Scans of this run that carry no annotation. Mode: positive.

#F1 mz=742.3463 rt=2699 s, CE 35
{"peak_mz": [394.373, 466.299, 507.109, 562.079, 578.386, 613.284, 652.584, 658.326, 661.902, 680.801, 698.689, 724.735],
 "I": [47, 47, 47, 14, 100, 83, 30, 38, 40, 64, 30, 73]}

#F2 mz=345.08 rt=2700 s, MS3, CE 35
{"peak_mz": [127.050, 137.058, 147.135, 164.974, 183.004, 200.895, 263.052, 279.100, 291.143, 309.133, 327.205],
 "I": [5, 3, 5, 12, 100, 36, 5, 5, 35, 12, 30]}

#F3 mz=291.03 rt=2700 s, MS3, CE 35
{"peak_mz": [109.047, 165.147, 187.216, 189.201, 199.198, 215.158, 227.121, 235.160, 245.118, 247.144, 249.296, 255.272, 263.084, 273.071],
 "I": [17, 6, 7, 8, 6, 44, 21, 10, 100, 6, 10, 21, 25, 95]}

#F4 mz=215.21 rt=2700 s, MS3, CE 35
{"peak_mz": [104.964, 123.103, 147.029, 158.926, 160.893, 171.122, 173.130, 187.031, 197.134],
 "I": [11, 4, 16, 4, 19, 3, 100, 39, 19]}

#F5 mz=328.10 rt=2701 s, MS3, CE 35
{"peak_mz": [120.076, 126.992, 136.962, 137.941, 156.142, 165.002, 166.042, 167.698, 182.808, 183.891, 219.217, 279.710, 282.056, 310.142],
 "I": [10, 21, 18, 20, 13, 18, 19, 14, 20, 21, 12, 8, 9, 100]}

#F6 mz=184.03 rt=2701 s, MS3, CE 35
{"peak_mz": [119.917, 137.977, 164.867, 166.020],
 "I": [6, 22, 5, 100]}

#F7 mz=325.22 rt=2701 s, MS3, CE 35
{"peak_mz": [223.037, 235.375, 265.207, 307.314],
 "I": [22, 10, 100, 7]}

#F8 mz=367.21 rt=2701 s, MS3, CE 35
{"peak_mz": [162.126, 223.125, 237.184, 259.253, 265.175, 289.198, 291.358, 302.165, 306.938, 313.093, 331.022, 337.189, 349.294],
 "I": [21, 82, 14, 21, 18, 12, 18, 11, 7, 6, 4, 22, 100]}

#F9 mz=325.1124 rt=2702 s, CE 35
{"peak_mz": [162.844, 212.269, 216.979, 229.284, 240.727, 252.827, 258.320, 259.103, 268.140, 269.136, 271.061, 288.900, 302.257, 307.052],
 "I": [15, 3, 2, 3, 3, 8, 11, 12, 93, 42, 15, 100, 4, 15]}

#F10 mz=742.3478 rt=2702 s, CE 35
{"peak_mz": [234.990, 297.024, 315.335, 417.252, 518.485, 543.386, 544.356, 562.463, 625.054, 626.775, 650.151, 660.576, 716.024, 723.995],
 "I": [9, 7, 16, 7, 7, 14, 7, 34, 11, 24, 9, 16, 12, 100]}

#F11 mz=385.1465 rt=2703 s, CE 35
{"peak_mz": [146.117, 223.140, 265.106, 277.027, 295.185, 325.185, 326.091, 349.098, 367.107],
 "I": [2, 31, 9, 6, 36, 100, 3, 6, 56]}

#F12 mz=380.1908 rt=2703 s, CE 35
{"peak_mz": [291.246, 309.040, 310.006, 328.023, 346.128, 363.358, 364.115, 372.193],
 "I": [81, 11, 23, 4, 100, 60, 61, 3]}

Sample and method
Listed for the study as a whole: food metagenome, blank sample
Mass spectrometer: LTQ-FT (Thermo Fisher Scientific)
Sample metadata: food: Honey; organism: food metagenome
Title: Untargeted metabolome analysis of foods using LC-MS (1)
